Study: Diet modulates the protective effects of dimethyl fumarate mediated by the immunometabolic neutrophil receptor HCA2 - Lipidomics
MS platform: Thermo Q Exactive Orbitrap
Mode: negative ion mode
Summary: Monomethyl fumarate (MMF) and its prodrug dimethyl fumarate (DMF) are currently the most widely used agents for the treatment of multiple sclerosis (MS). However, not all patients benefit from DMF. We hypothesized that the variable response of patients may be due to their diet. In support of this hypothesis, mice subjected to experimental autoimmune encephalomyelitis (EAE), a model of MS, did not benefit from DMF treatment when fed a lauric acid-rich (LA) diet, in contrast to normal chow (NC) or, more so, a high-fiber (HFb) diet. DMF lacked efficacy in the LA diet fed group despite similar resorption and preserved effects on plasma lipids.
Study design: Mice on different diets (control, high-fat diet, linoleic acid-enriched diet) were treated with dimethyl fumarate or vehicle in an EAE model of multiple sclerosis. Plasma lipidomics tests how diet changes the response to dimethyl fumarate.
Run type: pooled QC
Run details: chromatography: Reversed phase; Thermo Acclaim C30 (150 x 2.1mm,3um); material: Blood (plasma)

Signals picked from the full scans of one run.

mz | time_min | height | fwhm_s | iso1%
877.8399 | 19.58 | 4.5e4 | 75 | 61
898.8296 | 19.58 | 4.1e4 | 110 | -
1000.8117 | 19.60 | 6.7e4 | 82 | 28
1214.8058 | 19.60 | 3.7e4 | 102 | -
836.8899 | 19.60 | 3.6e4 | 96 | 32
758.8706 | 19.60 | 3.4e4 | 70 | -
996.8257 | 19.64 | 1.8e5 | 76 | -
1146.8171 | 19.64 | 5.6e4 | 85 | -
848.8668 | 19.64 | 4.9e4 | 89 | -
824.8216 | 19.64 | 3.2e4 | 71 | -
782.7276 | 19.73 | 3.6e4 | 11 | -
565.5583 | 19.77 | 3.2e4 | 128 | -
943.8588 | 19.82 | 3.5e4 | 62 | -
916.8550 | 19.86 | 4.6e4 | 62 | -
694.8645 | 19.86 | 4.3e4 | 110 | -
932.8252 | 19.91 | 8.0e4 | 74 | -
809.8525 | 19.91 | 5.4e4 | 91 | -
772.8060 | 19.91 | 4.0e4 | 88 | -
840.7938 | 19.91 | 3.5e4 | 65 | -
1044.8412 | 19.91 | 3.4e4 | 34 | -
864.8371 | 19.95 | 8.7e4 | 98 | 16
766.8630 | 19.95 | 8.6e4 | 129 | -
902.8392 | 19.95 | 6.1e4 | 78 | -
712.8907 | 19.95 | 5.5e4 | 90 | -
704.8178 | 19.95 | 4.4e4 | 82 | -
1093.8988 | 19.95 | 4.4e4 | 23 | 57
807.8828 | 19.95 | 3.9e4 | 91 | -
730.8594 | 19.95 | 3.7e4 | 85 | -
852.8189 | 20.00 | 4.6e4 | 84 | -
1024.8588 | 20.04 | 4.3e4 | 62 | -
752.7148 | 20.04 | 3.8e4 | 13 | -
966.8179 | 20.04 | 3.3e4 | 65 | -
796.7425 | 20.08 | 6.5e4 | 10 | 50
750.7360 | 20.08 | 4.2e4 | 10 | -
997.8298 | 20.08 | 3.3e4 | 79 | -
891.8578 | 20.08 | 3.2e4 | 96 | -
866.8379 | 20.08 | 3.1e4 | 69 | -
1119.9076 | 20.12 | 4.3e4 | 26 | 66
676.3971 | 20.16 | 1.2e5 | 20 | -
768.9007 | 20.16 | 4.4e4 | 65 | -
798.8476 | 20.16 | 4.0e4 | 65 | -
973.0530 | 20.16 | 3.7e4 | 74 | -
662.8708 | 20.16 | 3.6e4 | 85 | -
892.8082 | 20.16 | 3.5e4 | 67 | -
578.8699 | 20.19 | 2.9e5 | 84 | 12
673.8779 | 20.19 | 9.6e4 | 138 | -
796.8494 | 20.19 | 9.4e4 | 128 | -
684.9174 | 20.19 | 8.3e4 | 82 | -
716.8433 | 20.19 | 7.7e4 | 87 | -
562.8993 | 20.19 | 7.3e4 | 81 | -
548.9423 | 20.19 | 6.0e4 | 112 | -
700.9134 | 20.19 | 5.5e4 | 106 | -
568.8407 | 20.19 | 5.4e4 | 55 | -
687.4291 | 20.19 | 5.1e4 | 23 | -
678.3947 | 20.19 | 4.5e4 | 23 | -
626.8757 | 20.19 | 4.4e4 | 82 | -
551.9170 | 20.19 | 3.8e4 | 84 | -
595.8605 | 20.19 | 3.8e4 | 82 | -
604.8713 | 20.19 | 3.6e4 | 40 | -
946.8388 | 20.19 | 3.4e4 | 77 | -
522.9150 | 20.19 | 3.3e4 | 88 | -
714.9292 | 20.19 | 3.2e4 | 128 | -
620.8583 | 20.19 | 3.1e4 | 58 | -
670.9027 | 20.24 | 3.6e5 | 97 | 13
738.8908 | 20.24 | 3.1e5 | 128 | -
646.8581 | 20.24 | 2.6e5 | 91 | 12
806.8786 | 20.24 | 2.3e5 | 129 | -
384.9356 | 20.24 | 1.6e5 | 110 | -
630.8874 | 20.24 | 1.1e5 | 102 | -
698.8749 | 20.24 | 1.1e5 | 102 | -
728.8613 | 20.24 | 9.7e4 | 97 | -
834.8518 | 20.24 | 7.7e4 | 109 | -
632.9255 | 20.24 | 6.3e4 | 90 | -
442.8943 | 20.24 | 6.1e4 | 90 | -
837.0780 | 20.24 | 5.8e4 | 113 | -
920.8049 | 20.24 | 4.8e4 | 62 | -
590.9038 | 20.24 | 4.7e4 | 94 | -
638.8272 | 20.24 | 3.5e4 | 73 | -
1002.8555 | 20.24 | 3.4e4 | 13 | -
646.9408 | 20.24 | 3.4e4 | 80 | -
794.8638 | 20.24 | 3.1e4 | 95 | -
605.8901 | 20.29 | 1.1e5 | 139 | -
592.8856 | 20.29 | 1.1e5 | 105 | -
537.9015 | 20.29 | 1.0e5 | 98 | -
616.9300 | 20.29 | 9.8e4 | 111 | -
524.8974 | 20.29 | 7.2e4 | 82 | -
672.8598 | 20.29 | 3.5e4 | 94 | -
756.8329 | 20.29 | 3.2e4 | 84 | -
316.9478 | 20.33 | 1.6e5 | 110 | -
593.5887 | 20.33 | 4.2e4 | 72 | 49
330.9636 | 20.33 | 3.3e4 | 106 | -
534.9265 | 20.38 | 3.5e5 | 112 | 13
466.9385 | 20.38 | 1.5e5 | 91 | 9
378.1534 | 20.38 | 1.3e5 | 26 | -
978.8509 | 20.38 | 1.2e5 | 11 | 82
1390.0518 | 20.38 | 9.9e4 | 16 | 82
633.1140 | 20.38 | 8.8e4 | 97 | -
351.1345 | 20.38 | 4.3e4 | 70 | -
398.9511 | 20.38 | 3.7e4 | 106 | -
1412.0328 | 20.38 | 3.5e4 | 14 | 76
374.9064 | 20.38 | 3.1e4 | 37 | -
452.9233 | 20.42 | 3.5e5 | 110 | 10
510.8819 | 20.42 | 2.2e5 | 103 | -
512.8789 | 20.42 | 7.1e4 | 79 | -
564.9378 | 20.42 | 5.6e4 | 131 | -
469.9133 | 20.42 | 4.0e4 | 105 | -
496.9496 | 20.42 | 3.7e4 | 111 | -
494.9115 | 20.42 | 3.2e4 | 134 | -
589.9021 | 20.47 | 1.2e5 | 89 | -
648.8552 | 20.47 | 8.2e4 | 87 | -
952.8386 | 20.47 | 7.2e4 | 13 | 57
1094.9200 | 20.47 | 6.6e4 | 11 | -
636.8298 | 20.47 | 4.4e4 | 82 | -
739.8952 | 20.47 | 4.4e4 | 110 | -
644.9031 | 20.47 | 4.3e4 | 91 | -
687.8929 | 20.47 | 4.2e4 | 91 | -
658.8923 | 20.47 | 4.0e4 | 89 | -
782.9142 | 20.47 | 4.0e4 | 19 | -
663.8490 | 20.47 | 3.4e4 | 89 | -
714.8457 | 20.51 | 2.3e5 | 91 | -
782.8335 | 20.51 | 1.7e5 | 106 | 15
986.7950 | 20.51 | 8.6e4 | 19 | -
954.8512 | 20.51 | 7.3e4 | 14 | 61
752.9056 | 20.51 | 7.0e4 | 102 | -
888.8820 | 20.51 | 6.5e4 | 85 | -
905.0656 | 20.51 | 5.0e4 | 84 | 37
945.8271 | 20.51 | 4.6e4 | 16 | -
1136.7881 | 20.51 | 3.7e4 | 96 | -
755.8809 | 20.51 | 3.6e4 | 131 | -
860.8502 | 20.56 | 3.0e5 | 97 | 19
928.8365 | 20.56 | 2.7e5 | 19 | 24
942.8521 | 20.56 | 1.7e5 | 19 | -
1010.8400 | 20.56 | 1.3e5 | 19 | 25
918.8080 | 20.56 | 1.1e5 | 19 | 21
820.8924 | 20.56 | 8.6e4 | 19 | -
741.8659 | 20.56 | 7.5e4 | 139 | -
970.8263 | 20.56 | 5.8e4 | 82 | -
875.8699 | 20.56 | 3.7e4 | 14 | -
780.7460 | 20.56 | 3.2e4 | 11 | -
704.4280 | 20.61 | 2.1e5 | 14 | 47
676.3967 | 20.61 | 1.9e5 | 16 | 42
714.4572 | 20.61 | 1.8e5 | 14 | 53
686.4255 | 20.61 | 1.5e5 | 19 | -
732.4593 | 20.61 | 1.3e5 | 16 | -
742.4885 | 20.61 | 1.0e5 | 16 | -
648.3654 | 20.61 | 1.0e5 | 16 | -
658.3945 | 20.61 | 8.8e4 | 11 | -
760.4907 | 20.61 | 7.3e4 | 19 | -
694.3993 | 20.61 | 7.0e4 | 19 | -
770.5206 | 20.61 | 6.8e4 | 14 | -
700.4790 | 20.61 | 5.5e4 | 16 | -
728.5096 | 20.61 | 4.7e4 | 11 | -
728.4730 | 20.61 | 4.3e4 | 45 | -
619.9056 | 20.61 | 4.2e4 | 142 | -
798.5511 | 20.61 | 3.9e4 | 16 | -
1121.9223 | 20.65 | 1.2e5 | 22 | 66
1034.8506 | 20.65 | 3.7e4 | 8 | -
1189.9094 | 20.65 | 3.5e4 | 25 | 71
1095.9078 | 20.70 | 8.6e4 | 25 | 73
429.1507 | 20.70 | 8.2e4 | 70 | 23
326.1880 | 20.70 | 3.9e4 | 268 | -
1053.8860 | 20.74 | 2.3e5 | 19 | 77
293.1758 | 20.74 | 1.4e5 | 122 | 22
1015.8344 | 20.74 | 5.6e4 | 11 | 66
621.6198 | 20.74 | 4.0e4 | 83 | 51
1004.8675 | 20.74 | 3.9e4 | 17 | -
379.1564 | 20.79 | 4.9e4 | 67 | -
393.1721 | 20.79 | 3.3e4 | 163 | -
565.1260 | 20.83 | 1.2e5 | 80 | 20
497.1387 | 20.83 | 9.7e4 | 88 | 23
930.8499 | 20.83 | 8.0e4 | 16 | 66
519.1495 | 20.83 | 3.5e4 | 107 | -
980.8671 | 20.88 | 1.9e5 | 14 | 64
660.8729 | 20.88 | 1.1e5 | 19 | -
701.1020 | 20.88 | 8.2e4 | 103 | 32
716.8423 | 20.88 | 7.8e4 | 14 | -
961.7880 | 20.88 | 7.8e4 | 11 | 83
632.9249 | 20.88 | 6.6e4 | 14 | -
834.8499 | 20.88 | 5.7e4 | 14 | -
970.8308 | 20.88 | 4.9e4 | 14 | 47
636.8297 | 20.88 | 4.7e4 | 14 | -
594.8820 | 20.88 | 3.7e4 | 19 | -
758.8690 | 20.88 | 3.6e4 | 16 | -
704.4282 | 20.93 | 2.6e5 | 11 | 46
676.3969 | 20.93 | 2.6e5 | 11 | 47
732.4596 | 20.93 | 2.5e5 | 11 | 46
860.8490 | 20.93 | 2.4e5 | 14 | 15
714.8448 | 20.93 | 2.3e5 | 16 | -
806.8769 | 20.93 | 2.3e5 | 14 | 14
714.4571 | 20.93 | 2.2e5 | 11 | 43
686.4258 | 20.93 | 2.1e5 | 11 | 41
742.4886 | 20.93 | 2.0e5 | 11 | 52
874.8650 | 20.93 | 1.7e5 | 14 | -
956.8671 | 20.93 | 1.6e5 | 19 | 53
782.8323 | 20.93 | 1.4e5 | 14 | -
760.4906 | 20.93 | 1.4e5 | 11 | 53
648.3654 | 20.93 | 1.3e5 | 11 | 43
996.8243 | 20.93 | 1.3e5 | 14 | -
658.3945 | 20.93 | 1.2e5 | 11 | 38
770.5200 | 20.93 | 1.2e5 | 11 | 56
